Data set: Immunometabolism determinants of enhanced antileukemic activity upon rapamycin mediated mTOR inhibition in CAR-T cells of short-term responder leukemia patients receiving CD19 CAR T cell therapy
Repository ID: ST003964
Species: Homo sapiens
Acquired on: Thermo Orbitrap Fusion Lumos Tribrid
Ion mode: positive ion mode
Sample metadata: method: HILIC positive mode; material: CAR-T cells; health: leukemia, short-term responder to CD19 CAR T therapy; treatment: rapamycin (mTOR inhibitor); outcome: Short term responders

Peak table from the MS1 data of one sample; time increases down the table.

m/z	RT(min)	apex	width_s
163.1328	1.30	1.5e5	3
127.0866	1.30	1.4e5	10
165.0509	1.30	1.4e5	6
187.9569	1.30	1.3e5	6
139.9879	1.30	1.3e5	7
675.5437	1.31	1.0e6	4
97.0760	1.31	9.7e5	6
228.0199	1.31	7.2e5	8
138.0913	1.31	6.9e5	21
156.1131	1.31	6.6e5	20
111.0917	1.31	3.3e5	10
402.3578	1.31	3.2e5	7
266.9252	1.31	3.0e5	6
109.0760	1.31	2.4e5	10
243.0195	1.31	2.3e5	7
146.1175	1.31	2.3e5	4
369.3476	1.31	1.6e5	4
182.9982	1.31	1.4e5	10
759.6377	1.31	1.4e5	5
210.1601	1.31	1.4e5	8
193.1434	1.31	1.3e5	3
113.0709	1.31	1.3e5	24
198.0526	1.32	8.3e5	8
121.9661	1.32	6.9e5	3
148.0968	1.32	5.7e5	54
247.0940	1.32	4.4e5	21
108.0807	1.32	4.0e5	8
205.1699	1.32	1.8e5	6
197.1284	1.32	1.8e5	8
272.2950	1.32	1.6e5	6
219.1746	1.32	1.3e5	6
202.0863	1.33	2.7e5	6
217.1047	1.33	2.3e5	8
137.0651	1.33	2.3e5	17
316.2119	1.33	1.6e5	4
200.2009	1.33	1.5e5	6
496.4207	1.33	1.4e5	58
357.0672	1.33	1.3e5	10
219.1129	1.34	4.0e5	7
190.1438	1.34	2.4e5	10
79.0211	1.35	7.6e5	2
240.1524	1.35	1.6e5	12
100.1121	1.35	1.4e5	9
139.1229	1.36	1.1e6	5
172.1332	1.36	4.6e5	10
174.1488	1.36	1.4e5	5
120.0807	1.36	1.2e5	7
121.9661	1.37	1.2e6	3
433.2418	1.37	1.2e5	12
196.0969	1.37	1.2e5	5
102.1316	1.38	2.4e5	22
540.4474	1.39	1.7e5	9
380.2279	1.39	1.4e5	27
446.3842	1.39	1.4e5	10
399.2508	1.40	2.7e5	28
373.0983	1.40	1.5e5	29
445.1201	1.41	1.7e5	28
429.0888	1.41	1.6e5	26
337.1428	1.41	1.4e5	17
123.9643	1.43	6.3e5	10
512.4158	1.43	4.0e5	8
526.4314	1.43	3.2e5	15
482.4050	1.43	2.8e5	24
468.3894	1.43	1.9e5	25
270.2793	1.43	1.2e5	19
450.3793	1.44	8.1e5	8
341.3051	1.44	7.5e5	8
415.3422	1.45	1.4e6	8
433.3527	1.45	2.6e5	7
484.3847	1.45	1.5e5	7
254.0243	1.46	1.7e5	20
570.4578	1.47	3.9e5	5
455.3345	1.47	3.1e5	6
584.4739	1.47	2.8e5	5
413.2538	1.47	1.9e5	8
79.0231	1.47	1.3e5	6
102.1308	1.48	4.7e5	11
102.1304	1.48	3.5e5	12
628.1944	1.48	2.6e5	72
173.0785	1.48	1.5e5	17
144.9875	1.49	7.5e5	9
271.0144	1.49	7.4e5	207
556.4421	1.49	6.4e5	5
146.9869	1.49	2.9e5	15
297.0826	1.49	2.1e5	27
702.2132	1.49	1.8e5	47
187.9569	1.49	1.5e5	8
181.0334	1.49	1.4e5	9
123.0552	1.50	8.0e5	2
105.9535	1.50	7.6e5	14
144.9889	1.50	5.9e5	11
147.9774	1.50	1.9e5	19
610.1839	1.50	1.2e5	26
209.1384	1.51	6.9e5	6
454.4256	1.51	6.0e5	5
614.4836	1.51	3.9e5	5
628.4994	1.51	2.2e5	5
528.4102	1.51	1.4e5	6
144.9933	1.51	1.4e5	7
664.4570	1.52	5.2e5	235
223.0638	1.52	3.4e5	31
220.1697	1.52	2.4e5	17
387.3104	1.52	2.4e5	11
424.3634	1.52	1.7e5	33
313.2739	1.52	1.5e5	13
322.0777	1.52	1.2e5	14
130.1590	1.53	1.4e6	3
600.4681	1.53	4.9e5	5
309.2271	1.53	1.2e5	6
426.3943	1.54	2.5e5	8
672.5254	1.54	2.1e5	4
226.1650	1.54	1.7e5	6
354.3366	1.54	1.6e5	37
144.9710	1.54	1.3e5	4
236.1645	1.54	1.3e5	7
139.1230	1.55	9.8e5	35
97.0760	1.55	8.3e5	10
144.9754	1.55	4.4e5	15
644.4938	1.55	4.2e5	4
208.1696	1.55	3.9e5	38
658.5096	1.55	2.7e5	4
554.1758	1.55	2.6e5	28
438.3789	1.55	2.5e5	35
219.1130	1.55	2.3e5	3
202.0863	1.55	1.4e5	3
317.3245	1.55	1.3e5	8
357.0669	1.55	1.3e5	6
205.1699	1.55	1.3e5	9
174.1489	1.55	1.2e5	6
100.0757	1.56	9.5e5	15
74.0600	1.56	5.8e5	18
91.0542	1.56	5.4e5	13
116.1070	1.56	4.2e5	8
156.1383	1.56	4.0e5	5
128.1070	1.56	3.7e5	6
276.1958	1.56	3.5e5	18
191.1543	1.56	3.3e5	8
336.3262	1.56	3.1e5	27
292.2273	1.56	2.3e5	6
127.1230	1.56	2.2e5	8
85.0760	1.56	1.7e5	3
242.2117	1.56	1.2e5	16
198.1278	1.57	1.2e6	5
88.0757	1.57	2.4e5	22
142.1227	1.57	2.1e5	6
107.0855	1.57	2.1e5	33
94.0652	1.57	1.7e5	9
227.2120	1.57	1.4e5	13
378.2122	1.57	1.4e5	24
144.1385	1.57	1.3e5	5
105.9535	1.58	8.2e5	2
228.1960	1.58	5.5e5	31
330.2640	1.58	4.0e5	19
688.5199	1.58	2.9e5	3
248.0590	1.58	2.0e5	72
209.1536	1.58	1.7e5	25
313.2376	1.58	1.2e5	12
344.2427	1.58	1.2e5	5
703.2144	1.58	1.2e5	16
145.9791	1.59	5.4e5	16
416.3521	1.59	4.3e5	4
295.2270	1.59	2.0e5	6
299.0621	1.59	1.6e5	28
371.1011	1.60	7.2e5	198
250.0253	1.60	5.8e5	219
208.9986	1.60	2.3e5	206
102.1327	1.60	1.7e5	5
663.4536	1.61	1.2e6	250
81.0447	1.61	7.4e5	6
311.1854	1.61	6.1e5	6
355.0699	1.61	5.5e5	111
207.1240	1.61	5.2e5	23
310.2015	1.61	5.1e5	18
123.1168	1.61	3.3e5	18
807.5625	1.61	3.3e5	8
232.9983	1.61	3.1e5	5
230.0040	1.61	2.1e5	16
258.2065	1.61	1.8e5	29
352.1967	1.61	1.7e5	8
267.1955	1.61	1.7e5	10
398.2388	1.61	1.7e5	7
270.1912	1.61	1.6e5	2
101.0597	1.61	1.5e5	22
211.1329	1.61	1.5e5	6
302.2328	1.61	1.4e5	5
237.1122	1.61	1.4e5	17
293.1749	1.61	1.4e5	16
271.1665	1.61	1.3e5	13
310.9186	1.61	1.3e5	2
362.2173	1.61	1.3e5	19
100.0757	1.62	1.1e6	8
123.0804	1.62	9.2e5	20
279.0934	1.62	4.2e5	19
805.5473	1.62	3.7e5	7
214.9875	1.62	2.9e5	3
137.0961	1.62	2.6e5	12
115.0754	1.62	2.5e5	12
757.5474	1.62	2.4e5	9
297.2426	1.62	2.3e5	7
272.1503	1.62	2.3e5	11
434.2745	1.62	2.0e5	3
270.2428	1.62	2.0e5	11
139.0754	1.62	1.8e5	15
195.1379	1.62	1.7e5	19
392.2281	1.62	1.7e5	24
274.1649	1.62	1.7e5	19
193.1223	1.62	1.6e5	10
147.0553	1.62	1.5e5	6
291.1958	1.62	1.5e5	5
410.2386	1.62	1.5e5	5
210.1125	1.62	1.4e5	8
139.1117	1.62	1.4e5	17
408.2229	1.62	1.4e5	15
324.2017	1.62	1.4e5	20
253.1798	1.62	1.4e5	9
781.5481	1.62	1.4e5	21
731.5333	1.62	1.4e5	11
267.1590	1.62	1.4e5	10
304.1757	1.62	1.4e5	15
212.9914	1.62	1.3e5	135
376.2330	1.62	1.3e5	20
239.1642	1.62	1.3e5	6
97.0648	1.63	5.3e5	16
431.2063	1.63	3.7e5	5
170.1175	1.63	3.4e5	20
251.1853	1.63	2.8e5	24
169.0859	1.63	2.8e5	7
448.1645	1.63	2.4e5	3
290.1602	1.63	2.3e5	22
279.2319	1.63	2.3e5	6
121.1012	1.63	2.2e5	30
136.1121	1.63	2.2e5	6
348.2017	1.63	2.1e5	6
222.1490	1.63	1.8e5	18
318.1912	1.63	1.7e5	21
109.0648	1.63	1.7e5	14
214.1801	1.63	1.5e5	8
227.1278	1.63	1.4e5	24
181.1223	1.63	1.4e5	9
295.1905	1.63	1.4e5	9
133.1012	1.63	1.4e5	16
292.1909	1.63	1.3e5	12
280.1907	1.63	1.3e5	13
165.1134	1.64	1.2e6	4
655.3149	1.64	3.8e5	3
448.2328	1.64	3.1e5	4
325.2220	1.64	2.7e5	3
269.2112	1.64	2.5e5	7
336.2018	1.64	2.4e5	13
309.2061	1.64	2.2e5	3
414.2333	1.64	2.2e5	4
81.0699	1.64	2.1e5	7
179.1067	1.64	1.8e5	9
154.1226	1.64	1.7e5	5
141.0910	1.64	1.6e5	13
311.2220	1.64	1.5e5	13
255.1591	1.64	1.5e5	9
155.1067	1.64	1.4e5	9
127.0753	1.64	1.4e5	6
254.1751	1.64	1.4e5	24
420.2592	1.64	1.3e5	7
242.1752	1.64	1.2e5	13
297.1334	1.65	9.1e5	5
294.2065	1.65	7.6e5	6
105.9535	1.65	5.7e5	4
118.0651	1.65	4.3e5	10
95.0855	1.65	4.0e5	24
133.0647	1.65	3.7e5	5
352.3210	1.65	3.6e5	28
130.0863	1.65	3.4e5	4
311.2695	1.65	3.3e5	3
386.2754	1.65	3.0e5	3
111.0804	1.65	2.9e5	12
251.2009	1.65	2.0e5	3
472.2743	1.65	1.9e5	3
99.0441	1.65	1.9e5	14
784.5702	1.65	1.8e5	5
167.1067	1.65	1.8e5	9
153.0910	1.65	1.7e5	13
208.1080	1.65	1.6e5	5
131.0703	1.65	1.5e5	8
207.1380	1.65	1.5e5	8
123.0916	1.65	1.5e5	6
426.2336	1.65	1.5e5	2
341.1957	1.65	1.5e5	4
364.1966	1.65	1.4e5	4
283.1541	1.65	1.3e5	8
255.1955	1.65	1.3e5	2
429.1905	1.66	6.3e5	6
474.4149	1.66	4.8e5	3
230.1400	1.66	4.4e5	209
447.2010	1.66	4.2e5	4
446.3838	1.66	3.8e5	3
430.3008	1.66	2.8e5	3
105.0699	1.66	2.6e5	7
152.1070	1.66	2.0e5	7
328.2329	1.66	2.0e5	3
218.1541	1.66	2.0e5	15
153.1023	1.66	1.9e5	4
117.1023	1.66	1.9e5	3
334.1859	1.66	1.9e5	10
113.0597	1.66	1.7e5	18
169.0970	1.66	1.7e5	3
452.3946	1.66	1.6e5	13
350.1811	1.66	1.5e5	5
151.1117	1.66	1.5e5	24
267.1802	1.66	1.4e5	3
168.1131	1.66	1.4e5	3
311.2054	1.66	1.4e5	8
209.1172	1.66	1.3e5	31
171.1016	1.66	1.2e5	4
221.1174	1.66	1.2e5	16
474.3269	1.66	3.0e5	2
387.2893	1.66	2.8e5	5
576.3952	1.66	1.8e5	2
102.0550	1.66	1.6e5	6
212.1282	1.66	1.4e5	28
168.1019	1.66	1.3e5	23
165.0910	1.66	1.3e5	24
226.1803	1.67	1.0e6	5
81.0447	1.67	7.7e5	3
244.1908	1.67	6.7e5	5
385.2735	1.67	4.3e5	4
361.2735	1.67	3.7e5	4
363.2893	1.67	3.0e5	6
272.2222	1.67	1.9e5	3
110.0601	1.67	1.3e5	32
207.1493	1.67	1.2e5	8
372.2589	1.68	3.8e5	3
212.1645	1.68	2.6e5	9
389.3048	1.68	2.4e5	5
254.2116	1.68	1.7e5	6
200.1281	1.68	1.4e5	56
284.3312	1.68	1.3e5	8
313.2740	1.68	1.2e5	12
518.3529	1.69	2.1e5	3
230.1751	1.69	1.5e5	9
365.3049	1.69	1.3e5	10
283.1177	1.70	1.9e5	4
430.3887	1.70	1.5e5	5
179.1179	1.71	2.6e5	32
253.1645	1.71	1.8e5	4
401.1595	1.71	1.8e5	6
764.5199	1.71	1.4e5	11
416.2854	1.72	3.9e5	4
102.1308	1.73	2.5e5	13
196.0968	1.73	1.5e5	4
97.0396	1.74	2.2e5	5
293.1750	1.74	1.4e5	53
339.2892	1.75	1.0e6	10
752.5571	1.75	5.0e5	70
300.2019	1.75	4.4e5	36
81.0170	1.75	4.0e5	11
144.9894	1.75	3.5e5	5
562.3789	1.75	1.7e5	4
520.3323	1.75	1.4e5	24
283.1752	1.76	4.0e5	11
337.2737	1.76	1.5e5	13
811.6005	1.76	1.2e5	24
460.3114	1.77	2.9e5	5
314.2175	1.77	2.0e5	5
327.2013	1.77	1.8e5	20
808.5812	1.77	1.6e5	11
814.6860	1.77	1.6e5	15
772.5825	1.77	1.4e5	6
794.5675	1.77	1.3e5	13
247.9804	1.79	1.5e5	3
167.1543	1.79	1.3e5	6
80.0206	1.79	1.2e5	5
289.0072	1.80	3.3e5	5
776.5575	1.80	1.8e5	56
766.5361	1.81	1.6e5	74
217.1047	1.82	7.7e5	4
212.1492	1.83	2.7e5	5
504.3374	1.83	1.7e5	5
125.1071	1.84	5.5e5	2
89.0709	1.84	3.5e5	3
358.2433	1.84	2.8e5	5
730.5733	1.84	1.8e5	27
728.5578	1.84	1.5e5	51
203.2199	1.84	1.5e5	13
321.1309	1.84	1.5e5	3
125.0960	1.84	1.2e5	12
173.0785	1.85	1.2e6	4
168.1230	1.85	1.0e6	4
89.0597	1.85	6.0e5	5
400.3784	1.85	4.7e5	10
133.0859	1.85	3.3e5	5
299.1490	1.85	2.0e5	6
180.1747	1.85	1.6e5	4
394.1551	1.86	3.6e5	5
266.1730	1.86	1.6e5	6
198.1853	1.87	3.3e5	6
384.3835	1.88	3.7e5	8
121.9662	1.89	1.5e6	29
179.0353	1.89	3.3e5	15
745.5555	1.89	2.1e5	61
770.5659	1.89	2.1e5	63
79.0415	1.89	2.0e5	5
548.3633	1.89	1.6e5	4
